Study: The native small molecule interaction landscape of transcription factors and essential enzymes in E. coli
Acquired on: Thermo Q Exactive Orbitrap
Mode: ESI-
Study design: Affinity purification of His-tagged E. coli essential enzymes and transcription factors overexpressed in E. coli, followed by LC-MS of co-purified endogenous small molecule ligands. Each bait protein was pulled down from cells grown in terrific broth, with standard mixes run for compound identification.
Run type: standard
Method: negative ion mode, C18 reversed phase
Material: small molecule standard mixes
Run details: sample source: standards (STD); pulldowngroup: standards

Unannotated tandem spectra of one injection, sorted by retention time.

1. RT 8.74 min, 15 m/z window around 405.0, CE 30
146.96: 1.00
174.95: 0.83
130.98: 0.47
132.98: 0.34
160.98: 0.28
248.92: 0.25
274.96: 0.20
158.98: 0.19
102.99: 0.18
276.92: 0.15
118.96: 0.14
117.00: 0.14
234.94: 0.10
288.93: 0.10
220.93: 0.10
246.96: 0.07
131.98: 0.06
404.92: 0.05
378.88: 0.05
206.95: 0.05
230.97: 0.04
275.96: 0.04
204.95: 0.04
145.00: 0.04
136.93: 0.04
218.97: 0.04
164.93: 0.04
148.96: 0.03

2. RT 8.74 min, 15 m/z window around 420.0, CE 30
146.96: 1.00
174.95: 0.87
160.98: 0.15
276.92: 0.15
130.98: 0.15
132.98: 0.13
118.96: 0.10
304.91: 0.09
158.98: 0.08
248.92: 0.08
387.28: 0.05
220.93: 0.05
419.30: 0.04
175.96: 0.04
147.96: 0.03
288.94: 0.03
389.25: 0.02
178.95: 0.02
150.95: 0.02
131.98: 0.02
406.88: 0.02
102.99: 0.02
234.94: 0.02

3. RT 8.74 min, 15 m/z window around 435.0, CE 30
146.96: 1.00
174.95: 0.94
304.91: 0.19
118.96: 0.10
434.87: 0.05
220.93: 0.03
394.88: 0.03
234.94: 0.03
150.95: 0.03
178.95: 0.02
238.94: 0.02
248.92: 0.02
325.18: 0.02
147.96: 0.02
91.76: 0.02

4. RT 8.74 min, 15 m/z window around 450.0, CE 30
146.96: 1.00
264.90: 0.74
174.95: 0.72
234.94: 0.67
236.90: 0.44
338.95: 0.43
310.87: 0.36
57.03: 0.34
87.01: 0.34
382.86: 0.33
130.98: 0.33
338.87: 0.33
366.86: 0.33
250.92: 0.29
278.92: 0.28
424.87: 0.28
238.92: 0.28
310.96: 0.27
118.97: 0.25
354.86: 0.25
280.95: 0.24
97.06: 0.23
308.93: 0.22
322.89: 0.21
410.85: 0.21
102.99: 0.21
325.18: 0.20
132.98: 0.18

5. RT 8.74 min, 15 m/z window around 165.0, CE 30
68.99: 1.00
130.98: 0.99
102.99: 0.77
132.98: 0.35
104.99: 0.21
131.98: 0.16
118.96: 0.14
103.99: 0.11
86.99: 0.10
146.96: 0.08
114.99: 0.04
158.98: 0.03
88.99: 0.02
71.00: 0.02

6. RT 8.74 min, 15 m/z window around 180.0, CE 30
146.96: 1.00
118.96: 0.56
174.96: 0.06
147.96: 0.03
150.95: 0.03

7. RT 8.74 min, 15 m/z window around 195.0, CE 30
168.96: 1.00
150.99: 0.62
132.98: 0.42
160.98: 0.35
61.99: 0.33
182.98: 0.27
181.00: 0.26
154.95: 0.26
152.97: 0.20
163.02: 0.16
108.99: 0.15
168.95: 0.13
169.96: 0.12
166.98: 0.11
123.01: 0.11
150.94: 0.11
151.99: 0.10
162.99: 0.10
118.96: 0.09
102.97: 0.09
57.03: 0.09
191.11: 0.09
178.93: 0.08
155.11: 0.08
59.01: 0.08
87.01: 0.08
134.98: 0.07
186.97: 0.07

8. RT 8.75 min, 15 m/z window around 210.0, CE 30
182.98: 1.00
168.96: 0.72
197.99: 0.31
144.01: 0.29
204.03: 0.28
180.96: 0.16
207.01: 0.11
183.98: 0.11
188.97: 0.10
196.99: 0.09
174.99: 0.08
102.99: 0.08
200.99: 0.08
169.96: 0.08
130.98: 0.08
170.96: 0.08
184.97: 0.07
132.98: 0.06
57.03: 0.06
166.97: 0.06
138.95: 0.05
205.03: 0.05
160.98: 0.05
186.97: 0.04
152.97: 0.04
93.03: 0.04
196.98: 0.04
207.14: 0.03

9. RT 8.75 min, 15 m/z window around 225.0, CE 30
196.99: 1.00
194.98: 0.49
180.96: 0.34
166.98: 0.30
152.97: 0.25
130.98: 0.14
197.99: 0.13
132.98: 0.12
112.98: 0.12
68.99: 0.10
195.98: 0.09
146.96: 0.09
102.99: 0.08
196.94: 0.08
148.98: 0.08
158.98: 0.07
182.96: 0.06
104.98: 0.06
198.99: 0.06
160.98: 0.06
188.97: 0.06
181.97: 0.06
176.97: 0.05
167.99: 0.05
222.98: 0.04
174.99: 0.04
162.95: 0.04
164.97: 0.04

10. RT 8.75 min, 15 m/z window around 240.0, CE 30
209.00: 1.00
181.00: 0.71
150.99: 0.66
132.98: 0.47
102.99: 0.40
130.98: 0.33
146.96: 0.33
196.94: 0.27
174.95: 0.24
117.00: 0.22
202.99: 0.21
210.00: 0.21
210.99: 0.19
210.96: 0.18
162.99: 0.17
188.97: 0.16
174.99: 0.16
182.00: 0.14
89.01: 0.14
152.99: 0.13
216.97: 0.13
236.99: 0.12
151.99: 0.11
183.00: 0.11
87.01: 0.09
147.00: 0.09
74.99: 0.09
189.01: 0.09

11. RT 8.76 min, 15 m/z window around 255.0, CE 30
130.98: 1.00
102.99: 0.56
117.00: 0.50
158.98: 0.24
255.23: 0.23
230.98: 0.21
214.99: 0.21
188.97: 0.18
131.98: 0.13
202.99: 0.13
145.00: 0.12
120.95: 0.12
132.98: 0.12
89.01: 0.11
174.99: 0.11
232.98: 0.10
160.98: 0.10
216.99: 0.08
104.99: 0.08
118.00: 0.08
103.99: 0.07
119.00: 0.07
231.98: 0.07
215.99: 0.07
74.99: 0.06
190.97: 0.06
204.99: 0.06
216.97: 0.05

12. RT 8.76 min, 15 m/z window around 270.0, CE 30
130.98: 1.00
146.96: 0.56
158.98: 0.51
132.98: 0.49
102.99: 0.45
160.98: 0.30
174.95: 0.29
117.00: 0.27
118.96: 0.16
61.99: 0.14
131.98: 0.13
220.93: 0.10
248.92: 0.08
246.96: 0.08
159.98: 0.08
96.96: 0.07
103.99: 0.07
114.99: 0.07
104.98: 0.07
230.97: 0.06
89.01: 0.06
147.97: 0.06
119.00: 0.06
234.95: 0.05
218.97: 0.05
118.00: 0.05
145.00: 0.04
232.95: 0.04

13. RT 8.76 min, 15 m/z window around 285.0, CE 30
146.96: 1.00
174.95: 0.77
130.98: 0.38
132.98: 0.23
158.98: 0.22
118.96: 0.18
160.98: 0.16
283.26: 0.12
252.98: 0.10
276.92: 0.09
102.99: 0.08
248.92: 0.07
224.98: 0.06
131.98: 0.04
220.93: 0.04
166.99: 0.04
80.98: 0.04
104.98: 0.04
284.27: 0.03
68.99: 0.03
61.99: 0.03
280.97: 0.03
159.98: 0.03
114.99: 0.03
254.98: 0.03
147.96: 0.02

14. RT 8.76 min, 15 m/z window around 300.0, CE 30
146.96: 1.00
174.95: 0.71
118.96: 0.15
147.96: 0.02

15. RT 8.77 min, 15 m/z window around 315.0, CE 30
311.17: 1.00
183.01: 0.56
146.96: 0.43
174.96: 0.27
312.17: 0.23
150.95: 0.22
178.95: 0.17
118.96: 0.10
234.94: 0.10
150.99: 0.09
61.99: 0.08
184.02: 0.08
132.98: 0.07
313.17: 0.07
236.91: 0.07
252.95: 0.07
181.00: 0.07
57.03: 0.06
188.97: 0.05
99.04: 0.05
191.94: 0.05
264.90: 0.05
160.98: 0.05
310.96: 0.05
96.96: 0.05
87.01: 0.05
222.94: 0.05
204.93: 0.04

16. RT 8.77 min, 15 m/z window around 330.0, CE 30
325.18: 1.00
183.01: 0.68
68.99: 0.56
166.99: 0.33
326.19: 0.22
327.31: 0.15
87.01: 0.08
236.91: 0.08
117.00: 0.07
130.98: 0.06
102.99: 0.06
184.02: 0.06
146.96: 0.06
325.22: 0.05
189.01: 0.05
57.03: 0.05
96.96: 0.05
220.93: 0.05
308.96: 0.05
197.03: 0.04
219.00: 0.04
264.90: 0.04
327.18: 0.04
132.98: 0.04
89.01: 0.03
185.01: 0.03
233.02: 0.03
261.02: 0.03

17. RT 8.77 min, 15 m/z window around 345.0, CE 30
339.20: 1.00
183.01: 0.72
146.96: 0.33
130.98: 0.26
343.30: 0.25
340.20: 0.21
102.99: 0.20
132.98: 0.19
220.93: 0.19
117.00: 0.19
174.99: 0.14
160.98: 0.13
174.95: 0.13
324.94: 0.13
248.92: 0.12
266.93: 0.12
57.03: 0.11
194.98: 0.11
202.99: 0.10
87.01: 0.10
296.94: 0.10
189.01: 0.09
184.02: 0.09
180.97: 0.09
344.31: 0.08
217.01: 0.08
310.92: 0.08
188.97: 0.07

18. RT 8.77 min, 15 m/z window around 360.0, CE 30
146.96: 1.00
174.95: 0.82
338.95: 0.52
234.94: 0.44
181.00: 0.40
130.98: 0.38
132.98: 0.37
209.00: 0.37
220.93: 0.32
252.95: 0.25
310.96: 0.25
266.94: 0.23
222.94: 0.23
238.94: 0.22
276.92: 0.22
102.99: 0.22
160.98: 0.20
324.94: 0.20
118.96: 0.19
150.99: 0.18
310.92: 0.18
280.95: 0.18
296.95: 0.17
87.01: 0.17
352.94: 0.16
96.96: 0.16
57.03: 0.16
180.97: 0.14

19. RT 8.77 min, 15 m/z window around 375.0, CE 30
146.96: 1.00
174.95: 0.73
102.99: 0.17
130.98: 0.16
236.90: 0.14
264.90: 0.13
278.92: 0.13
304.91: 0.13
132.98: 0.12
117.00: 0.12
118.97: 0.11
216.97: 0.11
220.93: 0.10
334.91: 0.09
341.22: 0.09
313.22: 0.08
232.95: 0.08
306.91: 0.08
160.98: 0.07
57.03: 0.07
218.97: 0.07
234.94: 0.07
89.01: 0.07
204.95: 0.07
196.94: 0.07
190.97: 0.06
188.97: 0.06
255.23: 0.06

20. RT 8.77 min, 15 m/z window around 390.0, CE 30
146.96: 1.00
130.98: 0.66
174.96: 0.65
102.99: 0.53
132.98: 0.40
160.98: 0.39
232.95: 0.35
117.00: 0.26
220.93: 0.24
248.92: 0.24
232.98: 0.22
118.96: 0.21
158.98: 0.21
234.94: 0.20
260.94: 0.19
218.97: 0.18
246.96: 0.18
204.95: 0.16
87.01: 0.15
341.25: 0.14
274.96: 0.13
264.90: 0.13
369.25: 0.12
350.89: 0.12
206.95: 0.11
236.91: 0.11
258.98: 0.10
57.03: 0.10

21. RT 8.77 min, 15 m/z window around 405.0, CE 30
146.96: 1.00
174.96: 0.86
130.98: 0.42
132.98: 0.29
160.98: 0.27
248.92: 0.25
158.98: 0.21
274.96: 0.19
102.99: 0.16
117.00: 0.14
276.92: 0.14
118.96: 0.11
220.93: 0.10
288.94: 0.09
246.96: 0.07
131.98: 0.07
230.97: 0.06
234.95: 0.05
378.88: 0.05
104.99: 0.05
218.97: 0.05
232.95: 0.04
164.93: 0.04
278.92: 0.04
148.96: 0.04
87.01: 0.03
404.91: 0.03
159.98: 0.03

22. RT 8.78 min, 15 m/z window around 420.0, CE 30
146.96: 1.00
174.95: 0.90
276.92: 0.18
130.98: 0.13
160.98: 0.13
132.98: 0.12
304.91: 0.11
118.96: 0.09
158.98: 0.08
248.92: 0.08
419.30: 0.05
387.27: 0.04
288.94: 0.04
220.93: 0.03
418.90: 0.03
406.87: 0.03
102.99: 0.02
175.96: 0.02
234.94: 0.02
178.95: 0.02
109.00: 0.02

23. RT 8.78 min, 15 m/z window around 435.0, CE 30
146.96: 1.00
174.95: 0.96
304.91: 0.17
118.97: 0.08
434.87: 0.05
175.96: 0.03
248.92: 0.03
264.90: 0.02
220.93: 0.02
234.95: 0.02

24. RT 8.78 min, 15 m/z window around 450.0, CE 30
146.96: 1.00
264.90: 0.87
174.95: 0.81
234.94: 0.51
130.98: 0.50
236.91: 0.38
354.86: 0.37
338.95: 0.36
338.87: 0.36
57.03: 0.35
382.86: 0.35
366.86: 0.33
238.92: 0.30
310.87: 0.29
87.01: 0.28
278.92: 0.27
424.87: 0.25
118.97: 0.25
322.89: 0.25
222.94: 0.25
83.05: 0.24
310.96: 0.23
410.85: 0.23
252.95: 0.23
102.99: 0.23
250.92: 0.23
328.89: 0.20
326.90: 0.19

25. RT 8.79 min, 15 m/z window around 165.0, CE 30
130.98: 1.00
68.99: 0.99
102.99: 0.79
132.98: 0.36
104.99: 0.18
118.96: 0.16
131.98: 0.15
86.99: 0.12
103.99: 0.11
146.96: 0.08
114.99: 0.03
158.98: 0.03
88.99: 0.02

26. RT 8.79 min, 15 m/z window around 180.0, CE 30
146.96: 1.00
118.96: 0.59
174.96: 0.06
147.96: 0.03
150.95: 0.03

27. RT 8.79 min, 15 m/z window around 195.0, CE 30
168.96: 1.00
150.99: 0.45
132.98: 0.33
61.99: 0.30
181.00: 0.30
160.98: 0.27
182.98: 0.26
154.95: 0.23
168.95: 0.16
166.98: 0.15
152.97: 0.14
108.99: 0.13
169.96: 0.11
57.03: 0.11
163.02: 0.11
178.93: 0.10
87.01: 0.10
123.01: 0.10
186.97: 0.09
118.97: 0.09
188.97: 0.08
151.99: 0.08
155.11: 0.08
102.97: 0.08
150.94: 0.08
162.99: 0.07
152.99: 0.07
133.98: 0.07

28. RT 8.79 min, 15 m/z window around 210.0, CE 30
182.98: 1.00
168.96: 0.70
197.99: 0.31
204.03: 0.27
144.01: 0.27
180.96: 0.13
183.98: 0.12
207.01: 0.10
200.99: 0.10
102.99: 0.10
188.97: 0.09
196.99: 0.09
130.98: 0.09
169.96: 0.09
184.97: 0.07
170.96: 0.07
174.99: 0.06
160.98: 0.06
117.00: 0.05
166.97: 0.05
207.14: 0.05
132.98: 0.04
152.97: 0.04
148.96: 0.04
57.03: 0.04
93.03: 0.04
205.03: 0.03
186.97: 0.03

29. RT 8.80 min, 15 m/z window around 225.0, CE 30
196.99: 1.00
194.98: 0.48
180.96: 0.33
166.98: 0.32
152.97: 0.22
130.98: 0.13
197.99: 0.12
132.98: 0.12
112.98: 0.12
68.99: 0.09
195.98: 0.09
102.99: 0.09
196.94: 0.09
146.96: 0.08
148.97: 0.08
198.99: 0.07
118.96: 0.07
158.98: 0.06
182.96: 0.06
188.97: 0.06
104.98: 0.05
181.97: 0.05
150.99: 0.05
160.98: 0.05
167.99: 0.05
176.97: 0.05
164.97: 0.04
222.98: 0.04

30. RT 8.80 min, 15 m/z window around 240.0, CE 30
209.00: 1.00
181.00: 0.65
150.99: 0.64
132.98: 0.46
146.96: 0.37
102.99: 0.34
130.98: 0.27
196.94: 0.26
210.00: 0.24
117.00: 0.23
174.95: 0.22
202.99: 0.22
210.99: 0.18
162.99: 0.18
188.97: 0.17
174.99: 0.15
216.97: 0.15
210.96: 0.14
182.00: 0.13
183.00: 0.12
217.00: 0.12
151.99: 0.11
152.99: 0.11
89.01: 0.11
236.99: 0.10
118.96: 0.09
74.99: 0.09
147.00: 0.08
